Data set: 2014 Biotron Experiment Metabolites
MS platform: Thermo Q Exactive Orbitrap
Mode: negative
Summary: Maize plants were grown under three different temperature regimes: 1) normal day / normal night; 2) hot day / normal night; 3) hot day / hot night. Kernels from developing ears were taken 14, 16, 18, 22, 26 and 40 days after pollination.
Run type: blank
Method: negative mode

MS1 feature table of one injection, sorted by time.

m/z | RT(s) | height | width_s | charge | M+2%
99.9488 | 1026 | 5.3e4 | 3 | - | -
141.9471 | 1026 | 5.2e4 | 2 | - | -
147.9604 | 1027 | 1.3e5 | 5 | - | -
140.9394 | 1027 | 1.1e5 | 5 | - | -
167.9498 | 1027 | 9.2e4 | 5 | - | -
148.9554 | 1027 | 7.3e4 | 2 | - | -
103.9199 | 1027 | 7.2e4 | 2 | - | -
132.9233 | 1027 | 6.9e4 | 3 | - | -
123.9602 | 1027 | 6.2e4 | 3 | - | -
115.9206 | 1027 | 5.7e4 | 3 | - | -
124.0055 | 1029 | 3.8e4 | 5 | - | -
203.0362 | 1029 | 3.0e4 | 7 | - | -
128.0379 | 1029 | 1.4e5 | 2 | - | -
146.0314 | 1029 | 3.7e4 | 4 | - | -
233.0574 | 1029 | 3.0e4 | 6 | - | -
148.0025 | 1029 | 2.9e4 | 2 | - | -
126.0309 | 1030 | 3.6e4 | 4 | - | -
143.0126 | 1030 | 3.5e4 | 10 | - | -
150.0095 | 1030 | 2.8e4 | 19 | - | -
115.0065 | 1030 | 3.9e4 | 7 | - | -
185.0340 | 1030 | 3.6e4 | 12 | - | -
92.0008 | 1030 | 2.9e4 | 2 | - | -
159.0389 | 1030 | 2.7e4 | 4 | - | -
128.0379 | 1030 | 1.6e5 | 2 | - | -
207.0671 | 1030 | 3.4e4 | 8 | - | -
210.0416 | 1030 | 3.3e4 | 6 | - | -
100.0058 | 1031 | 5.2e4 | 2 | - | -
138.9474 | 1031 | 3.8e4 | 14 | - | -
219.0419 | 1031 | 3.8e4 | 8 | - | -
181.0154 | 1031 | 3.1e4 | 6 | - | -
134.0552 | 1031 | 3.0e4 | 1 | - | -
116.0583 | 1031 | 2.5e4 | 9 | - | -
143.0612 | 1031 | 2.3e4 | 3 | - | -
171.0190 | 1031 | 3.3e4 | 5 | - | -
180.0394 | 1031 | 3.2e4 | 8 | - | -
196.0261 | 1031 | 3.0e4 | 11 | - | -
179.0486 | 1031 | 2.5e4 | 5 | - | -
187.0498 | 1031 | 3.0e4 | 3 | - | -
167.0191 | 1031 | 2.8e4 | 3 | - | -
138.0215 | 1031 | 2.3e4 | 4 | - | -
180.0191 | 1032 | 2.4e4 | 2 | - | -
159.0503 | 1032 | 2.7e4 | 1 | - | -
131.0253 | 1032 | 1.2e5 | 3 | - | -
115.0511 | 1032 | 1.0e5 | 15 | - | -
177.0330 | 1032 | 3.5e4 | 14 | - | -
120.0091 | 1032 | 3.0e4 | 12 | - | -
160.0342 | 1032 | 2.8e4 | 5 | - | -
154.0363 | 1032 | 2.4e4 | 3 | - | -
100.0062 | 1033 | 5.2e4 | 2 | - | -
123.9580 | 1033 | 3.0e4 | 4 | - | -
198.0536 | 1033 | 3.5e4 | 2 | - | -
151.0260 | 1033 | 3.2e4 | 4 | - | -
165.9345 | 1033 | 3.1e4 | 2 | - | -
86.0029 | 1033 | 3.0e4 | 3 | - | -
163.0383 | 1033 | 3.0e4 | 4 | - | -
136.0066 | 1033 | 2.1e4 | 4 | - | -
155.0316 | 1033 | 4.1e4 | 13 | - | -
105.0159 | 1033 | 3.4e4 | 11 | - | -
256.9888 | 1033 | 2.5e4 | 15 | - | -
90.0001 | 1034 | 2.4e4 | 2 | - | -
220.0500 | 1034 | 2.3e4 | 2 | - | -
131.0319 | 1034 | 5.8e4 | 13 | - | -
124.0063 | 1034 | 4.8e4 | 7 | - | -
197.0340 | 1034 | 3.0e4 | 3 | - | -
120.0395 | 1034 | 2.9e4 | 4 | - | -
90.0215 | 1034 | 2.8e4 | 5 | - | -
138.0219 | 1034 | 2.6e4 | 5 | - | -
89.9866 | 1034 | 2.3e4 | 5 | - | -
114.0220 | 1034 | 7.3e4 | 2 | - | -
153.0455 | 1034 | 4.0e4 | 6 | - | -
141.0095 | 1034 | 3.8e4 | 14 | - | -
122.0246 | 1034 | 3.7e4 | 5 | - | -
123.0563 | 1034 | 3.2e4 | 5 | - | -
147.0391 | 1034 | 2.7e4 | 3 | - | -
146.0722 | 1034 | 2.6e4 | 10 | - | -
210.0658 | 1034 | 2.6e4 | 3 | - | -
121.0599 | 1034 | 2.4e4 | 2 | - | -
115.9921 | 1034 | 2.0e4 | 3 | - | -
125.0144 | 1035 | 5.8e4 | 12 | - | -
73.0162 | 1035 | 2.8e4 | 3 | - | -
140.0359 | 1035 | 2.6e4 | 5 | - | -
169.0349 | 1035 | 2.0e4 | 3 | - | -
122.0244 | 1036 | 3.8e4 | 2 | - | -
155.0320 | 1036 | 3.3e4 | 2 | - | -
159.0198 | 1036 | 3.1e4 | 2 | - | -
150.0220 | 1036 | 2.4e4 | 2 | - | -
155.9501 | 1036 | 2.3e4 | 3 | - | -
113.0101 | 1036 | 2.3e4 | 2 | - | -
164.0576 | 1036 | 2.3e4 | 2 | - | -
187.0496 | 1036 | 2.0e4 | 4 | - | -
90.0329 | 1037 | 2.9e4 | 12 | - | -
181.0154 | 1037 | 2.5e4 | 4 | - | -
114.0433 | 1037 | 2.2e4 | 3 | - | -
144.0519 | 1037 | 2.2e4 | 2 | - | -
135.0440 | 1037 | 4.0e4 | 3 | - | -
210.0416 | 1037 | 2.3e4 | 2 | - | -
237.9905 | 1038 | 2.3e4 | 7 | - | -
97.0282 | 1038 | 1.9e4 | 7 | - | -
100.0063 | 1038 | 5.4e4 | 6 | - | -
113.0101 | 1039 | 1.9e4 | 3 | - | -
